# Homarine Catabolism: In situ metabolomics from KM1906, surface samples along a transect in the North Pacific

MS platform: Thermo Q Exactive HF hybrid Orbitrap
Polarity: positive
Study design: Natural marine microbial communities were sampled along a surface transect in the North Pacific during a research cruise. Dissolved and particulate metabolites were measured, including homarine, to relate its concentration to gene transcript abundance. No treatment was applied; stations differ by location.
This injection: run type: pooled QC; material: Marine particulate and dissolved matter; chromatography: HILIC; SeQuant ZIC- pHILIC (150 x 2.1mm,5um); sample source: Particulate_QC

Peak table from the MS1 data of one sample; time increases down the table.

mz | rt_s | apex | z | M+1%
343.296 | 1064 | 5.2e4 | - | -
304.904 | 1064 | 4.7e4 | - | -
91.030 | 1064 | 4.5e4 | - | -
186.186 | 1064 | 3.2e4 | - | -
216.095 | 1066 | 7.3e4 | - | -
345.931 | 1066 | 6.6e4 | - | -
366.911 | 1066 | 3.9e4 | - | -
167.107 | 1066 | 3.9e4 | - | -
449.953 | 1067 | 4.4e4 | - | -
464.930 | 1067 | 3.4e4 | - | -
262.888 | 1068 | 1.2e5 | - | -
320.929 | 1068 | 1.1e5 | - | -
259.938 | 1068 | 6.0e4 | - | -
77.039 | 1068 | 5.1e4 | - | -
346.926 | 1068 | 5.0e4 | - | -
274.960 | 1069 | 1.8e5 | - | -
305.900 | 1069 | 6.0e4 | - | -
450.950 | 1069 | 3.5e4 | - | -
448.952 | 1070 | 1.0e5 | - | -
99.045 | 1070 | 6.7e4 | - | -
325.885 | 1070 | 5.2e4 | - | -
95.050 | 1070 | 2.4e5 | - | -
360.906 | 1070 | 1.1e5 | - | -
171.066 | 1070 | 7.9e4 | - | -
441.913 | 1070 | 5.6e4 | - | -
172.153 | 1070 | 3.1e4 | - | -
277.199 | 1071 | 1.3e5 | - | -
139.123 | 1071 | 6.0e4 | - | -
319.880 | 1071 | 5.6e4 | - | -
121.966 | 1071 | 4.2e4 | - | -
370.991 | 1071 | 3.9e4 | - | -
424.264 | 1071 | 3.7e4 | - | -
438.998 | 1071 | 3.6e4 | - | -
321.913 | 1072 | 1.1e5 | - | -
117.055 | 1072 | 3.5e4 | - | -
101.028 | 1073 | 5.8e4 | - | -
109.102 | 1073 | 4.5e4 | - | -
111.117 | 1073 | 3.4e4 | - | -
499.952 | 1073 | 3.1e4 | - | -
277.111 | 1074 | 1.1e5 | - | -
227.266 | 1074 | 5.0e4 | - | -
542.941 | 1074 | 3.2e4 | - | -
179.074 | 1075 | 1.5e5 | - | -
104.908 | 1075 | 7.2e4 | - | -
140.067 | 1075 | 4.3e4 | - | -
157.134 | 1075 | 3.7e4 | - | -
247.961 | 1076 | 4.8e4 | - | -
416.979 | 1076 | 4.3e4 | - | -
119.069 | 1077 | 2.1e5 | - | -
123.081 | 1077 | 3.2e4 | - | -
274.274 | 1078 | 3.8e4 | - | -
229.950 | 1078 | 3.3e4 | - | -
123.964 | 1078 | 3.0e4 | - | -
106.038 | 1079 | 3.1e4 | - | -
211.097 | 1080 | 3.3e4 | - | -
75.100 | 1080 | 1.3e5 | - | -
105.034 | 1082 | 5.1e4 | - | -
142.048 | 1082 | 4.7e4 | - | -
113.071 | 1082 | 3.7e4 | - | -
415.981 | 1082 | 3.4e4 | - | -
199.053 | 1082 | 3.2e4 | - | -
153.091 | 1082 | 3.1e4 | - | -
95.050 | 1083 | 2.1e5 | - | -
155.107 | 1083 | 3.8e4 | - | -
101.071 | 1083 | 3.3e4 | - | -
216.095 | 1084 | 6.9e4 | - | -
88.051 | 1084 | 3.3e4 | - | -
229.199 | 1084 | 3.2e4 | - | -
180.073 | 1085 | 4.6e4 | - | -
144.139 | 1085 | 4.1e4 | - | -
105.045 | 1085 | 3.3e4 | - | -
102.029 | 1085 | 3.1e4 | - | -
83.039 | 1086 | 3.9e4 | - | -
329.965 | 1087 | 3.5e4 | - | -
183.034 | 1088 | 3.3e4 | - | -
523.896 | 1089 | 3.6e4 | - | -
438.999 | 1089 | 3.2e4 | - | -
122.097 | 1089 | 3.1e4 | - | -
158.093 | 1090 | 4.4e4 | - | -
80.980 | 1090 | 4.3e4 | - | -
81.521 | 1090 | 3.7e4 | - | -
183.078 | 1090 | 3.3e4 | - | -
171.138 | 1090 | 3.1e4 | - | -
238.115 | 1090 | 7.4e4 | - | -
101.028 | 1090 | 4.1e4 | - | -
542.941 | 1090 | 3.9e4 | - | -
181.122 | 1090 | 3.2e4 | - | -
260.009 | 1090 | 3.1e4 | - | -
96.958 | 1091 | 1.0e5 | - | -
225.207 | 1091 | 6.2e4 | - | -
251.985 | 1091 | 3.4e4 | - | -
248.123 | 1092 | 8.0e4 | - | -
91.030 | 1092 | 4.0e4 | - | -
383.400 | 1092 | 4.0e4 | - | -
341.104 | 1092 | 3.5e4 | - | -
116.071 | 1094 | 6.9e4 | - | -
339.265 | 1094 | 5.6e4 | - | -
439.995 | 1094 | 3.7e4 | - | -
176.122 | 1095 | 2.4e5 | - | -
130.098 | 1095 | 5.4e4 | - | -
192.954 | 1095 | 5.2e4 | - | -
184.130 | 1095 | 5.1e4 | - | -
95.050 | 1097 | 2.1e5 | - | -
87.092 | 1097 | 3.9e4 | - | -
141.114 | 1097 | 3.4e4 | - | -
208.967 | 1097 | 3.3e4 | - | -
151.097 | 1097 | 3.3e4 | - | -
167.104 | 1098 | 4.7e4 | - | -
138.106 | 1098 | 4.0e4 | - | -
290.269 | 1098 | 3.2e4 | - | -
184.124 | 1099 | 1.6e5 | - | -
176.116 | 1099 | 7.2e4 | - | -
242.996 | 1099 | 4.6e4 | - | -
141.014 | 1099 | 3.4e4 | - | -
216.095 | 1099 | 5.9e4 | - | -
73.065 | 1099 | 4.1e4 | - | -
183.034 | 1102 | 3.3e4 | - | -
95.050 | 1104 | 2.0e5 | - | -
206.934 | 1104 | 3.4e4 | - | -
105.034 | 1104 | 3.3e4 | - | -
254.999 | 1105 | 4.0e4 | - | -
262.050 | 1106 | 3.4e4 | - | -
419.316 | 1106 | 3.2e4 | - | -
203.007 | 1106 | 3.2e4 | - | -
191.957 | 1106 | 3.1e4 | - | -
241.155 | 1107 | 3.5e4 | - | -
214.971 | 1107 | 3.4e4 | - | -
383.400 | 1107 | 3.2e4 | - | -
123.067 | 1107 | 3.0e4 | - | -
336.326 | 1108 | 4.1e4 | - | -
167.013 | 1108 | 4.1e4 | - | -
98.985 | 1108 | 3.4e4 | - | -
255.098 | 1108 | 3.3e4 | - | -
87.056 | 1108 | 3.3e4 | - | -
161.096 | 1109 | 5.8e4 | - | -
181.048 | 1109 | 4.9e4 | - | -
227.266 | 1109 | 4.3e4 | - | -
140.015 | 1109 | 3.8e4 | - | -
201.001 | 1109 | 3.6e4 | - | -
180.073 | 1109 | 3.4e4 | - | -
502.916 | 1110 | 4.1e4 | - | -
140.021 | 1111 | 1.6e5 | - | -
329.964 | 1111 | 3.8e4 | - | -
497.919 | 1111 | 3.7e4 | - | -
211.110 | 1111 | 3.7e4 | - | -
99.971 | 1111 | 3.2e4 | - | -
164.971 | 1111 | 3.1e4 | - | -
278.995 | 1112 | 3.6e4 | - | -
394.007 | 1112 | 3.5e4 | - | -
191.164 | 1112 | 3.3e4 | - | -
114.956 | 1113 | 1.8e5 | - | -
101.028 | 1113 | 6.4e4 | - | -
542.941 | 1114 | 4.0e4 | - | -
211.097 | 1114 | 3.2e4 | - | -
343.296 | 1115 | 4.2e4 | - | -
503.913 | 1115 | 3.2e4 | - | -
416.979 | 1116 | 4.3e4 | - | -
164.136 | 1116 | 3.4e4 | - | -
183.033 | 1116 | 3.1e4 | - | -
143.030 | 1117 | 1.4e5 | - | -
337.899 | 1117 | 8.8e4 | - | -
400.896 | 1117 | 7.8e4 | - | -
142.048 | 1117 | 5.7e4 | - | -
77.039 | 1117 | 5.5e4 | - | -
80.980 | 1117 | 3.7e4 | - | -
89.060 | 1117 | 3.4e4 | - | -
242.000 | 1117 | 3.1e4 | - | -
73.532 | 1118 | 1.1e5 | - | -
193.002 | 1118 | 4.9e4 | - | -
227.269 | 1118 | 4.8e4 | - | -
167.107 | 1118 | 3.2e4 | - | -
218.003 | 1118 | 3.2e4 | - | -
85.051 | 1119 | 6.1e4 | - | -
96.055 | 1119 | 4.7e4 | - | -
128.107 | 1119 | 3.9e4 | - | -
355.935 | 1119 | 3.8e4 | - | -
144.031 | 1119 | 3.7e4 | - | -
142.996 | 1119 | 3.4e4 | - | -
267.977 | 1119 | 3.4e4 | - | -
86.097 | 1119 | 3.3e4 | - | -
112.062 | 1119 | 2.1e5 | - | -
97.040 | 1119 | 7.7e4 | - | -
96.045 | 1119 | 7.7e4 | - | -
69.045 | 1119 | 5.1e4 | - | -
137.057 | 1119 | 5.0e4 | - | -
370.991 | 1119 | 4.5e4 | - | -
70.041 | 1119 | 3.6e4 | - | -
159.975 | 1119 | 3.5e4 | - | -
142.123 | 1119 | 3.3e4 | - | -
108.045 | 1119 | 3.2e4 | - | -
424.896 | 1119 | 3.2e4 | - | -
260.151 | 1119 | 3.1e4 | - | -
227.024 | 1119 | 3.1e4 | - | -
96.056 | 1121 | 6.9e4 | - | -
159.022 | 1121 | 5.0e4 | - | -
105.045 | 1121 | 4.2e4 | - | -
100.040 | 1121 | 3.6e4 | - | -
84.056 | 1121 | 3.5e4 | - | -
199.054 | 1122 | 3.9e4 | - | -
91.030 | 1122 | 3.3e4 | - | -
191.957 | 1123 | 3.3e4 | - | -
424.264 | 1124 | 3.4e4 | - | -
101.028 | 1126 | 5.4e4 | - | -
149.117 | 1126 | 4.1e4 | - | -
216.095 | 1127 | 8.1e4 | - | -
77.039 | 1127 | 7.4e4 | - | -
91.543 | 1127 | 7.0e4 | - | -
274.274 | 1127 | 3.8e4 | - | -
157.134 | 1127 | 3.3e4 | - | -
229.950 | 1127 | 3.3e4 | - | -
218.003 | 1128 | 3.5e4 | - | -
167.013 | 1128 | 3.6e4 | - | -
186.961 | 1130 | 3.3e4 | - | -
178.986 | 1131 | 5.3e4 | - | -
99.067 | 1131 | 4.6e4 | - | -
367.094 | 1131 | 4.2e4 | - | -
278.995 | 1131 | 3.6e4 | - | -
217.006 | 1131 | 3.5e4 | - | -
191.164 | 1131 | 3.3e4 | - | -
160.181 | 1131 | 3.3e4 | - | -
113.071 | 1131 | 3.1e4 | - | -
198.185 | 1131 | 3.0e4 | - | -
102.034 | 1132 | 2.5e5 | - | -
181.048 | 1132 | 4.1e4 | - | -
139.988 | 1132 | 3.8e4 | - | -
212.165 | 1132 | 3.2e4 | - | -
243.017 | 1132 | 3.1e4 | - | -
89.060 | 1133 | 3.1e4 | - | -
73.532 | 1134 | 1.0e5 | - | -
254.999 | 1134 | 4.2e4 | - | -
454.961 | 1134 | 3.3e4 | - | -
140.021 | 1135 | 1.6e5 | - | -
104.050 | 1135 | 4.5e4 | - | -
415.982 | 1135 | 3.9e4 | - | -
156.991 | 1135 | 3.8e4 | - | -
116.953 | 1135 | 3.7e4 | - | -
329.965 | 1135 | 3.3e4 | - | -
416.978 | 1135 | 3.2e4 | - | -
95.050 | 1136 | 2.3e5 | - | -
256.264 | 1136 | 8.1e4 | - | -
88.051 | 1136 | 3.1e4 | - | -
80.980 | 1137 | 3.4e4 | - | -
98.995 | 1138 | 9.6e4 | - | -
170.068 | 1138 | 3.6e4 | - | -
122.097 | 1138 | 3.5e4 | - | -
239.964 | 1138 | 3.3e4 | - | -
383.400 | 1139 | 3.1e4 | - | -
227.272 | 1140 | 5.0e4 | - | -
183.034 | 1140 | 3.5e4 | - | -
85.077 | 1142 | 4.8e4 | - | -
500.949 | 1142 | 4.1e4 | - | -
134.964 | 1142 | 3.2e4 | - | -
115.956 | 1142 | 3.1e4 | - | -
73.065 | 1143 | 4.2e4 | - | -
101.028 | 1144 | 5.1e4 | - | -
141.114 | 1144 | 3.3e4 | - | -
141.005 | 1146 | 9.9e4 | - | -
95.050 | 1147 | 2.4e5 | - | -
181.048 | 1147 | 3.8e4 | - | -
181.122 | 1147 | 3.6e4 | - | -
242.996 | 1147 | 3.3e4 | - | -
367.094 | 1148 | 5.2e4 | - | -
188.923 | 1148 | 4.8e4 | - | -
105.074 | 1148 | 3.1e4 | - | -
542.941 | 1148 | 4.3e4 | - | -
104.107 | 1148 | 3.8e4 | - | -
215.164 | 1148 | 3.4e4 | - | -
241.155 | 1148 | 3.4e4 | - | -
198.185 | 1148 | 3.1e4 | - | -
251.985 | 1149 | 3.3e4 | - | -
218.003 | 1149 | 3.3e4 | - | -
439.995 | 1150 | 3.2e4 | - | -
190.050 | 1152 | 3.9e4 | - | -
267.976 | 1152 | 3.8e4 | - | -
271.275 | 1153 | 5.1e4 | - | -
197.995 | 1153 | 3.0e4 | - | -
438.998 | 1154 | 3.8e4 | - | -
141.091 | 1154 | 3.4e4 | - | -
289.984 | 1154 | 3.2e4 | - | -
98.990 | 1155 | 3.5e4 | - | -
394.007 | 1155 | 3.4e4 | - | -
85.077 | 1155 | 3.3e4 | - | -
101.071 | 1156 | 3.9e4 | - | -
183.033 | 1156 | 3.4e4 | - | -
243.016 | 1156 | 3.2e4 | - | -
140.997 | 1157 | 1.1e5 | - | -
100.040 | 1158 | 3.2e4 | - | -
343.154 | 1159 | 4.6e4 | - | -
142.048 | 1159 | 4.4e4 | - | -
229.199 | 1160 | 3.3e4 | - | -
290.269 | 1160 | 3.2e4 | - | -
104.050 | 1163 | 3.6e4 | - | -
188.128 | 1163 | 3.2e4 | - | -
175.990 | 1166 | 4.2e4 | - | -
181.048 | 1166 | 3.6e4 | - | -
140.021 | 1167 | 1.3e5 | - | -
171.138 | 1167 | 3.7e4 | - | -
101.028 | 1168 | 6.8e4 | - | -
144.031 | 1168 | 3.9e4 | - | -
262.050 | 1168 | 3.7e4 | - | -
112.062 | 1169 | 1.3e5 | - | -
141.014 | 1169 | 4.0e4 | - | -
142.996 | 1169 | 3.7e4 | - | -
416.979 | 1169 | 3.6e4 | - | -
80.050 | 1170 | 9.7e4 | - | -
106.038 | 1170 | 3.7e4 | - | -
159.022 | 1170 | 3.3e4 | - | -
116.953 | 1170 | 3.1e4 | - | -
97.065 | 1171 | 3.3e4 | - | -
77.039 | 1172 | 6.5e4 | - | -
203.007 | 1172 | 3.4e4 | - | -
113.071 | 1172 | 3.3e4 | - | -
96.056 | 1173 | 4.4e4 | - | -
297.049 | 1173 | 3.1e4 | - | -
120.056 | 1174 | 3.8e4 | - | -
85.051 | 1175 | 3.8e4 | - | -
142.002 | 1176 | 9.9e4 | - | -
167.013 | 1176 | 3.4e4 | - | -
172.152 | 1177 | 3.1e4 | - | -
83.039 | 1177 | 3.4e4 | - | -
140.021 | 1178 | 1.9e5 | - | -
73.532 | 1178 | 1.1e5 | - | -
192.954 | 1178 | 4.0e4 | - | -
214.971 | 1178 | 3.5e4 | - | -
398.968 | 1178 | 3.3e4 | - | -
227.024 | 1178 | 3.2e4 | - | -
244.024 | 1178 | 3.2e4 | - | -
242.996 | 1180 | 3.4e4 | - | -
142.048 | 1180 | 3.3e4 | - | -
183.078 | 1181 | 3.9e4 | - | -
159.975 | 1181 | 3.9e4 | - | -
215.164 | 1181 | 3.2e4 | - | -
122.687 | 1182 | 3.2e4 | - | -
498.917 | 1182 | 3.1e4 | - | -
107.086 | 1183 | 3.1e4 | - | -
212.165 | 1183 | 3.0e4 | - | -
95.048 | 1185 | 4.1e4 | - | -
140.016 | 1186 | 3.1e4 | - | -
142.123 | 1186 | 3.7e4 | - | -
201.001 | 1187 | 3.8e4 | - | -
426.949 | 1187 | 3.5e4 | - | -
230.065 | 1187 | 3.5e4 | - | -
241.155 | 1187 | 3.3e4 | - | -
174.993 | 1187 | 3.2e4 | - | -
439.995 | 1189 | 3.3e4 | - | -
343.296 | 1190 | 4.8e4 | - | -
118.123 | 1190 | 4.4e4 | - | -
144.031 | 1190 | 3.3e4 | - | -
397.971 | 1192 | 3.7e4 | - | -
452.928 | 1192 | 3.1e4 | - | -
102.536 | 1193 | 3.9e4 | - | -
153.033 | 1193 | 3.1e4 | - | -
73.532 | 1194 | 8.7e4 | - | -
97.077 | 1194 | 4.2e4 | - | -
394.007 | 1194 | 3.4e4 | - | -
290.269 | 1194 | 3.0e4 | - | -
229.950 | 1195 | 3.8e4 | - | -
139.112 | 1195 | 3.6e4 | - | -
181.048 | 1195 | 3.4e4 | - | -
370.991 | 1195 | 5.1e4 | - | -
83.039 | 1195 | 4.0e4 | - | -
217.006 | 1195 | 3.8e4 | - | -
183.033 | 1195 | 3.8e4 | - | -
308.991 | 1196 | 4.6e4 | - | -
274.274 | 1196 | 3.4e4 | - | -
102.029 | 1196 | 3.2e4 | - | -
251.985 | 1196 | 3.1e4 | - | -
167.107 | 1196 | 3.1e4 | - | -
367.094 | 1197 | 3.8e4 | - | -
416.979 | 1197 | 3.8e4 | - | -
153.091 | 1197 | 3.3e4 | - | -
81.521 | 1199 | 4.0e4 | - | -
497.919 | 1199 | 3.8e4 | - | -
267.976 | 1199 | 3.8e4 | - | -
214.971 | 1199 | 3.4e4 | - | -
343.154 | 1199 | 3.2e4 | - | -
239.128 | 1200 | 3.2e4 | - | -
343.296 | 1201 | 3.4e4 | - | -
201.018 | 1201 | 3.3e4 | - | -
211.097 | 1202 | 3.3e4 | - | -
242.996 | 1202 | 3.2e4 | - | -
113.071 | 1202 | 3.1e4 | - | -
130.933 | 1203 | 1.5e5 | - | -
329.964 | 1203 | 3.8e4 | - | -
104.107 | 1204 | 3.3e4 | - | -
102.536 | 1204 | 3.2e4 | - | -
230.065 | 1204 | 3.0e4 | - | -
144.138 | 1205 | 3.3e4 | - | -
145.028 | 1205 | 3.0e4 | - | -
73.532 | 1205 | 9.5e4 | - | -
360.181 | 1206 | 3.6e4 | - | -
499.952 | 1206 | 3.3e4 | - | -
126.035 | 1208 | 3.4e4 | - | -
241.155 | 1208 | 3.3e4 | - | -
99.971 | 1209 | 3.9e4 | - | -
142.123 | 1209 | 3.3e4 | - | -
470.939 | 1210 | 3.1e4 | - | -
219.989 | 1212 | 3.2e4 | - | -
343.296 | 1213 | 3.7e4 | - | -
73.532 | 1215 | 9.3e4 | - | -
